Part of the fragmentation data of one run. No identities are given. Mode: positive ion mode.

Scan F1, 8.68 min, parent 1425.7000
724.301  100.0
725.307  72.1
723.262  62.0
1054.836  2.3
1389.071  2.2

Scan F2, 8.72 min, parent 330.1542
186.047  100.0
270.315  60.0
268.223  43.5
145.119  40.6
311.174  34.4
313.210  25.4
258.166  24.8
312.264  24.5
207.092  15.8
255.247  14.0
262.239  12.4
284.194  11.7
102.134  11.4
269.209  10.8
199.155  10.3
256.264  8.8
120.102  8.6
187.187  6.6
213.209  6.3
237.268  6.1
179.140  5.0
274.080  5.0

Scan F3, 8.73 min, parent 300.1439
283.171  100.0
282.176  31.4
159.186  18.5
272.301  11.9
267.241  10.7
106.089  9.9
173.211  8.0
264.250  7.4
223.252  6.4
240.050  6.2
254.110  5.3
241.137  5.0
200.772  4.8
168.179  3.7
258.949  3.5
90.085  3.4
269.943  3.2
283.957  3.1
225.273  2.5
172.147  2.0

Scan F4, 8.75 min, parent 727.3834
671.227  100.0
669.294  68.3
427.184  30.3
718.694  7.7
691.409  5.9
692.098  3.6
427.813  2.6
661.840  2.6
688.823  2.5
672.384  2.3
681.037  2.1
615.240  2.1

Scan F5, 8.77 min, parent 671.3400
615.275  100.0
370.186  90.1
614.272  81.9
369.182  66.0
671.339  57.0
558.210  53.3
559.212  45.3
371.188  44.0
313.120  26.1
314.123  25.0
181.026  24.9
557.207  12.4
283.109  11.3
284.113  9.3
315.126  9.3
613.267  8.6
245.094  8.1
182.029  6.4
246.097  4.6
189.031  4.1
502.146  3.5
227.047  3.1

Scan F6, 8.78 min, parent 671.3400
614.368  100.0
615.183  63.6
613.606  20.7
558.162  6.7
370.128  6.3
369.165  4.7
559.131  4.6
371.147  2.5

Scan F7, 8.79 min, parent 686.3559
669.421  100.0
627.403  13.2
571.392  9.2
668.447  7.5
644.833  6.1
503.451  4.6
401.291  4.4
653.623  4.3
468.466  3.8
657.625  3.3
544.306  3.3
671.584  3.3
531.328  3.3
670.159  3.1
652.448  2.8
677.905  2.5
631.456  2.3

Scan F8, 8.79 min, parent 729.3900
670.269  100.0
669.334  63.4
613.443  11.7
671.383  10.2
614.233  9.7
711.269  5.4
672.322  3.9
603.603  3.5
673.324  3.3
700.398  2.4
427.260  2.4
692.230  2.2
645.431  2.1
636.764  2.1

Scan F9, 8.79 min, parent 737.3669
613.269  100.0
669.331  60.3
369.182  53.6
557.207  45.0
313.120  18.3
283.109  7.3
181.026  5.7
245.093  3.3
383.196  2.4
339.173  2.3

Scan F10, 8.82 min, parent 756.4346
669.317  100.0
613.262  14.9
713.478  10.1
670.418  7.6
756.428  5.7
697.528  3.2
614.055  2.8
748.017  2.8
721.342  2.2
653.130  2.1

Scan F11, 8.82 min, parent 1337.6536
613.267  100.0
369.182  80.3
557.204  64.2
669.329  40.0
313.119  32.2
181.025  11.1
881.488  8.1
528.767  7.9
606.522  7.6
426.326  6.9
546.867  6.9
334.806  6.7
386.233  5.9
173.084  5.9
152.964  5.7
105.083  5.7
114.904  5.5
155.961  5.5

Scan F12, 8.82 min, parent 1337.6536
669.283  100.0
613.212  41.7
557.141  11.9
369.124  3.0

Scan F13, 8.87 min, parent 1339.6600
670.314  100.0
669.319  65.4
671.296  62.7
614.238  41.0
613.219  29.8
615.262  21.9
558.260  9.9
557.215  9.0
559.185  5.2
313.122  3.7
369.101  3.6

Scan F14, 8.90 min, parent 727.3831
669.431  100.0
599.355  2.8
427.197  2.2

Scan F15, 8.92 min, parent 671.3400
615.275  100.0
370.186  79.0
614.272  61.7
671.339  55.4
369.183  52.5
559.212  45.4
371.188  44.9
558.210  40.8
313.120  22.8
314.124  20.6
181.026  20.5
315.125  10.5
557.206  10.4
283.109  7.7
284.113  7.6
245.094  6.1
182.029  6.0
613.267  5.5
246.097  3.9
502.147  3.5
189.031  3.1
183.030  3.1

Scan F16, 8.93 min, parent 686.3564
669.249  100.0
627.428  3.1

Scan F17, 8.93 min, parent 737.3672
613.268  100.0
669.331  58.1
369.182  51.3
557.207  42.4
313.120  18.9
283.108  7.1
195.041  7.0
181.025  4.5
245.093  4.0
546.252  2.7
353.188  2.1

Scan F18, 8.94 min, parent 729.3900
670.364  100.0
669.371  32.3
671.400  27.9
614.354  10.7
429.175  7.1
613.259  6.7
711.481  5.7
718.436  2.7
712.460  2.6
509.399  2.4
615.387  2.4

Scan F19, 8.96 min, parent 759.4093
401.209  100.0
227.068  24.2
575.349  18.1
701.359  14.8
245.094  13.1
241.062  9.8
127.015  6.7
363.173  5.1
645.286  2.9
419.235  2.3
241.961  2.3
270.815  2.1
565.655  2.1
135.023  2.0
243.123  2.0

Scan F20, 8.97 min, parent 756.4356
669.356  100.0
698.497  14.6
713.624  13.3
696.421  10.1
725.584  9.3
738.513  8.5
739.501  8.4
538.389  8.3
697.359  7.8
720.550  7.7
670.404  7.4
699.294  6.1
641.305  5.8
737.683  4.8
613.604  4.3
734.994  3.8
631.340  3.5
719.378  3.4
454.822  3.1
565.157  3.1
319.098  3.0
695.447  2.9

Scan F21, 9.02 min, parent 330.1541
186.230  100.0
313.270  47.7
270.312  33.9
312.275  33.5
284.257  29.0
311.296  26.2
145.176  24.3
258.111  19.3
269.225  16.4
297.341  15.4
90.123  10.9
207.233  10.1
245.112  9.2
217.141  9.0
294.234  7.9
271.314  7.6
272.014  5.9
130.099  5.4
288.867  5.4
237.063  5.1
187.222  4.8
287.041  4.4

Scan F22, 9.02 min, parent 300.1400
283.255  100.0
282.313  13.8

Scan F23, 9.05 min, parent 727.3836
669.323  100.0
668.692  11.7
667.568  5.3
671.333  3.5
691.404  3.0
708.354  2.2
633.598  2.0

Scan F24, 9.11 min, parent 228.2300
211.175  100.0
193.238  38.0
210.148  18.6
102.114  14.8
187.023  10.9
158.206  5.4
173.943  4.9
182.087  3.3
181.099  2.5
142.183  2.2
83.113  2.1
198.172  2.0

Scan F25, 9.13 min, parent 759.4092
401.209  100.0
245.094  21.5
241.062  11.6
701.358  10.8
189.031  5.9
301.156  4.2
710.478  3.0
371.191  2.6
283.262  2.3

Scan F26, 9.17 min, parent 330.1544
186.149  100.0
312.282  45.9
120.065  41.1
270.226  38.9
313.157  32.1
268.247  31.4
294.196  25.4
145.110  23.0
311.386  19.2
272.253  13.2
256.292  11.8
258.141  11.7
207.121  10.8
237.199  10.6
295.224  10.4
187.137  9.7
271.097  9.4
315.126  7.9
185.155  7.2
73.074  6.7
213.184  5.9
238.151  5.4

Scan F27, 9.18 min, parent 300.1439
283.272  100.0
282.314  18.2
240.015  6.8
232.104  4.1
159.173  2.9
242.145  2.7
240.977  2.3
228.155  2.0

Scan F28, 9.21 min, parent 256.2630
88.085  100.0
100.122  50.0
158.132  30.6
172.195  28.4
181.175  24.3
114.054  23.1
85.111  22.9
239.111  15.5
186.224  15.2
184.228  14.4
137.014  13.2
135.163  12.7
238.273  7.8
220.166  5.4
214.169  5.4
197.036  4.9
149.068  4.2
92.946  4.0
123.927  3.8
109.106  3.3
212.261  3.3
96.978  3.1

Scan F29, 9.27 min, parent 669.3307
195.042  100.0
557.207  50.4
613.269  48.2
369.216  23.8
385.214  17.3
363.172  15.0
669.329  13.0
245.094  7.9
229.099  7.9
165.031  6.8
307.109  4.7
501.144  4.5
313.120  3.7
419.235  2.4
189.031  2.3
181.026  2.3

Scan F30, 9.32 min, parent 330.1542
186.091  100.0
294.192  64.2
312.340  40.5
313.228  23.0
145.102  21.4
268.338  19.0
311.241  13.7
237.242  10.3
258.142  8.9
238.210  7.7
187.078  6.5
272.336  5.2
213.214  4.2
239.160  4.1
295.299  3.9
161.198  3.6
240.238  3.2
219.084  3.1
262.142  3.0
177.952  2.9
283.264  2.9
289.096  2.8

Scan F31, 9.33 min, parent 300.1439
283.225  100.0
282.231  38.6
106.077  6.4
188.174  4.4
240.008  3.4
284.204  3.1
263.121  2.7
168.015  2.6
206.117  2.5
226.277  2.2
208.188  2.1
137.086  2.0

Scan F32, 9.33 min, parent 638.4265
582.293  100.0
354.191  91.5
353.188  72.6
582.217  31.9
165.031  25.8
526.231  18.4
526.167  14.1
297.124  12.0
298.129  10.6
581.292  10.3
241.063  9.3
184.073  7.8
394.092  7.7
581.216  6.8
393.086  5.9
525.230  5.8
242.066  3.6
166.035  3.3
239.084  2.9
315.752  2.8
298.280  2.7
217.899  2.6

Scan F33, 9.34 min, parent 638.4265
582.220  100.0
581.330  12.5
354.138  9.2
583.192  5.9
353.147  4.8
526.256  4.6
525.218  2.5
620.429  2.1

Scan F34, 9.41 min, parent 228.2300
211.226  100.0
193.209  68.4
102.094  60.4
210.209  46.9
175.161  35.6
186.122  32.1
169.205  27.1
130.132  24.4
116.101  22.1
180.165  17.7
57.089  15.0
81.045  14.5
181.001  13.1
135.038  11.4
128.013  11.0
154.090  9.7
142.018  9.3
83.064  8.8
123.036  6.6
151.144  5.8
100.071  4.7
129.137  4.2

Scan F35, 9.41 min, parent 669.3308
195.042  100.0
613.269  63.4
557.207  56.6
369.184  30.9
669.331  19.5
363.172  13.8
313.120  9.0
385.214  7.4
165.031  6.3
181.026  6.2
245.094  5.3
501.144  5.0
307.110  4.5
229.099  3.9
283.110  3.5
419.235  2.1

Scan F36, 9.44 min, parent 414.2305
354.187  100.0
357.113  88.9
311.267  87.1
397.208  78.8
396.197  70.5
278.229  45.5
355.159  40.0
395.226  39.5
301.154  38.9
350.238  28.0
304.268  22.7
373.144  15.8
378.111  14.2
325.162  13.7
184.991  13.7
351.226  12.8
382.208  12.5
227.990  12.2
282.179  11.9
353.335  11.6
356.251  11.6
302.119  11.2

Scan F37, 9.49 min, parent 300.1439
283.248  100.0
265.142  10.0
241.190  9.1
268.180  7.4
256.161  6.1
168.176  5.2
239.918  5.2
253.233  4.8
247.121  4.7
263.197  4.1
241.972  3.1
159.165  2.8
258.177  2.5
95.104  2.3

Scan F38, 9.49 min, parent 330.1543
186.015  100.0
294.076  64.0
312.264  44.1
311.300  31.0
145.083  24.3
258.200  20.6
207.154  19.4
313.289  14.5
254.223  9.2
295.063  8.6
273.192  7.4
220.176  6.9
238.252  6.2
149.149  5.2
283.177  5.1
211.091  5.1
228.155  5.0
272.173  4.9
137.073  4.8
316.167  4.7
253.294  4.5
187.123  4.0

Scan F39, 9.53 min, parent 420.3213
403.220  100.0
402.411  74.8
401.270  40.7
360.086  37.2
276.179  27.9
181.044  23.2
411.942  19.0
383.797  17.5
379.197  17.2
277.896  16.2
362.306  14.4
210.107  12.1
304.155  11.6
383.172  11.1
336.067  10.8
414.955  10.3
323.803  10.1
361.040  9.7
192.887  9.3
165.113  8.9
135.972  8.7
150.073  8.3

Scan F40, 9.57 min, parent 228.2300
211.145  100.0
193.014  81.4
210.087  50.2
116.118  32.5
209.218  31.6
109.143  26.7
187.075  13.0
169.982  11.9
95.101  10.5
96.123  10.1
101.093  5.5
200.138  5.3
74.043  3.9
182.208  3.4
212.068  3.2
165.169  3.1

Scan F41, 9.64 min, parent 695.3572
184.032  100.0
637.254  32.6
677.352  15.5
635.409  12.0
659.195  11.2
184.997  11.0
678.464  10.3
657.358  7.3
676.484  6.5
651.206  5.8
364.792  5.7
634.600  5.5
639.289  5.4
457.233  4.8
628.332  4.6
658.256  4.6
533.074  4.4
673.184  4.3
567.240  3.4
621.482  3.3
638.305  3.3
432.901  3.1

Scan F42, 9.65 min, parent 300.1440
283.257  100.0
282.256  39.8
240.159  21.5
242.244  14.0
239.269  11.6
229.291  10.0
243.241  7.8
203.255  7.8
97.110  7.7
155.119  6.3
268.239  5.5
140.113  4.6
270.167  4.5
81.008  4.3
96.071  4.1
226.167  4.0
264.850  3.6
185.972  3.6
95.050  3.4
224.264  2.9
254.917  2.8
86.019  2.3

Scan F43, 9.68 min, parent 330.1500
186.024  100.0
294.212  62.9
270.255  54.0
312.310  46.1
284.313  38.4
207.146  32.3
311.273  31.2
258.175  26.3
237.289  16.1
313.223  15.7
130.167  15.4
254.233  13.5
295.262  12.2
272.062  11.8
256.258  10.6
213.056  10.3
272.822  7.0
238.229  6.6
283.325  6.4
271.109  6.3
95.085  6.2
247.103  5.8

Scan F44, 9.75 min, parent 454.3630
244.138  100.0
312.147  60.4
437.371  46.0
267.266  36.7
436.494  31.6
438.427  25.7
173.165  24.1
228.251  23.9
435.516  20.6
394.194  18.6
417.947  18.4
226.188  16.2
395.316  15.1
227.120  12.1
412.335  12.0
396.266  9.4
370.240  8.5
198.121  8.1
413.197  7.0
193.225  6.9
295.228  6.8
252.138  6.4

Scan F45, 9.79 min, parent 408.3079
250.178  100.0
267.176  87.9
266.173  86.6
248.162  47.4
249.165  44.3
178.120  14.2
164.105  13.6
221.175  12.0
94.026  11.5
206.151  11.5
150.089  11.1
268.179  11.0
192.136  9.7
390.298  8.7
136.074  6.0
108.042  5.2
151.097  3.9
186.056  3.4
179.128  3.3
123.063  2.8
279.892  2.6
220.167  2.6

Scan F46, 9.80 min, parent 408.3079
250.133  100.0
221.126  93.3
266.146  73.3
362.284  67.9
249.152  31.2
222.097  19.4
220.164  16.7
406.234  16.5
248.130  10.6
267.120  7.2
334.278  7.0
390.251  3.9
294.225  3.4
391.297  3.1

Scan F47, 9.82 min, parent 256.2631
238.228  100.0
214.164  52.1
239.049  50.5
130.131  39.2
196.216  38.0
99.089  24.6
213.107  22.9
144.168  21.6
109.122  19.4
111.870  18.1
218.032  14.5
71.077  11.6
177.125  10.9
191.102  8.7
163.161  8.2
186.179  7.0
219.252  5.7

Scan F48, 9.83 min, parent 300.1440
255.278  100.0
283.236  63.8
282.341  14.8
239.983  12.6
242.013  7.5
93.119  4.4
281.040  3.8
243.080  3.7
184.182  2.8
283.874  2.8
206.216  2.3

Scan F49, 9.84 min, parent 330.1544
330.156  100.0
186.074  27.8
270.093  16.5
294.283  12.4
312.268  8.7
311.238  8.1
268.315  7.5
313.097  6.8
145.071  6.1
258.121  6.0
255.290  5.9
207.058  5.3
284.140  4.6
237.268  3.9
256.183  2.5
298.318  2.1
238.172  2.1
97.074  1.8
230.219  1.6
216.124  1.4
295.113  1.3
221.252  1.3

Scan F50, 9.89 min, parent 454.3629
437.363  100.0
244.142  94.5
436.235  90.6
282.241  65.2
394.269  43.2
419.186  40.8
312.237  28.9
267.219  26.7
397.109  26.6
418.053  25.0
413.258  20.6
367.223  19.6
173.153  17.6
228.220  17.1
408.069  16.4
156.189  14.6
438.340  14.6
163.140  13.3
227.154  13.2
396.362  13.0
226.206  12.1
295.252  11.4

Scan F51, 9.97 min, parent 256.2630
239.203  100.0
102.133  98.3
186.133  36.0
196.203  34.9
135.087  27.3
130.085  22.9
141.175  22.9
188.002  22.6
114.073  22.3
200.246  21.2
203.243  20.6
158.114  17.6
217.921  15.4
210.253  15.1
214.088  10.6
232.748  10.1
172.201  9.8
59.910  7.2
139.170  6.2
198.076  5.3
195.108  4.5
225.165  3.9

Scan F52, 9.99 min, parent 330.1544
186.123  100.0
270.319  35.0
312.316  32.9
268.199  24.5
144.981  23.4
311.267  22.9
313.270  22.6
294.225  15.1
258.102  13.8
207.222  12.2
238.114  8.0
72.967  6.5
260.119  6.5
272.273  5.7
213.110  5.3
255.301  5.3
171.217  4.4
91.045  4.3
295.283  4.0
130.066  3.9
187.135  3.5
120.143  3.4

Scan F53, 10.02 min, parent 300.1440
283.320  100.0
282.227  30.4
265.171  5.9
270.191  5.3
239.287  4.4
285.343  4.3
241.187  4.2
158.050  3.6
70.945  3.3
210.001  3.1
243.282  2.9
225.258  2.9
227.251  2.8
254.287  2.4
272.268  2.4
200.146  2.2

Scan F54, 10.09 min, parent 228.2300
211.145  100.0
210.118  13.7
168.162  8.4
102.090  6.7
182.229  5.5
209.249  4.7
114.841  3.8
111.144  3.4
192.078  3.3
186.942  3.3
116.122  2.9
126.134  2.9
147.165  2.4

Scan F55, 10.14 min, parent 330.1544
186.085  100.0
312.304  53.6
270.241  34.9
268.321  32.9
313.216  30.5
294.146  19.5
311.302  19.0
258.007  17.9
207.040  15.6
256.219  11.4
255.182  11.3
120.114  11.1
238.273  9.7
298.294  8.2
272.083  7.4
308.180  7.2
137.061  7.0
295.040  6.6
187.033  6.5
284.070  5.6
123.126  5.5
273.066  4.6

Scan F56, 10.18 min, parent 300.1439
283.260  100.0
282.237  46.6
242.060  20.5
258.215  18.3
227.269  15.2
229.108  11.4
168.047  9.2
268.120  8.0
144.074  7.7
95.091  7.3
97.081  6.8
138.147  6.0
215.012  5.6
225.248  4.8
130.134  4.5
216.229  4.5
254.150  4.0
114.066  4.0
151.959  3.7
199.068  3.5
165.197  3.3
249.237  3.1

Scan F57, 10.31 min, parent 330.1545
186.022  100.0
270.291  45.8
312.310  45.0
284.076  34.0
268.262  25.9
207.152  20.6
294.267  18.8
220.207  16.1
145.099  14.6
313.200  10.7
256.140  10.5
288.165  9.3
238.184  8.7
255.315  7.7
258.181  6.3
133.084  6.2
272.102  6.2
302.012  6.2
272.944  6.0
266.186  5.9
237.249  5.8
115.866  5.5

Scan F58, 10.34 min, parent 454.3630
370.306  100.0
220.914  30.0
338.733  26.3
131.860  24.5

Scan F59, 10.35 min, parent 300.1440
283.128  100.0
282.261  45.0
264.287  35.7
240.046  19.8
281.220  18.6
129.061  13.4
212.266  11.7
227.252  10.1
265.806  9.4
200.144  8.7
283.835  7.7
185.067  7.2
179.088  7.0
243.169  6.9
238.048  6.3
187.210  6.1
207.132  5.7
258.256  5.4
254.001  5.1
242.166  4.6
136.985  4.3
280.252  4.3

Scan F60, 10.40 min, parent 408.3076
146.118  100.0
186.058  43.7
250.179  28.3
348.328  18.9
322.801  16.2
224.072  15.7
406.694  14.3
111.889  13.5
166.032  13.4

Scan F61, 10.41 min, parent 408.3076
362.244  100.0
221.122  93.3
250.196  73.2
390.220  61.5
391.238  59.5
266.219  52.7
376.299  48.0
296.074  31.9
372.136  30.2
249.135  29.7
348.316  28.1
146.193  24.8
220.251  24.1
294.284  22.4
185.995  22.0
295.098  20.6
351.306  18.4
363.151  18.1
400.067  18.1
350.258  17.0
239.135  14.9
322.967  11.6

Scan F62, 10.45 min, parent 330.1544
186.064  100.0
270.279  52.6
312.173  34.8
145.114  28.4
207.263  23.0
313.287  22.7
311.308  22.4
238.286  18.0
269.287  17.9
258.115  12.6
256.250  10.5
273.062  9.9
272.140  8.6
149.113  8.5
187.157  6.4
288.837  6.3
229.099  5.8
215.216  5.5
130.161  4.9
284.239  4.4
206.264  4.4
288.117  4.0

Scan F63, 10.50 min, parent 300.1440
283.216  100.0
282.160  28.1
168.020  16.6
281.179  11.8
240.074  10.0
277.203  8.1
217.162  7.8
243.158  7.7
185.945  6.8
237.186  6.3
258.254  5.7
114.083  5.3
209.851  4.9
241.014  4.2
184.033  3.3
191.159  3.3
262.084  3.2
270.042  3.0
265.040  3.0
224.969  2.8
90.105  2.6
109.042  2.6

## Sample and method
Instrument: LTQ Velos ETD
Sample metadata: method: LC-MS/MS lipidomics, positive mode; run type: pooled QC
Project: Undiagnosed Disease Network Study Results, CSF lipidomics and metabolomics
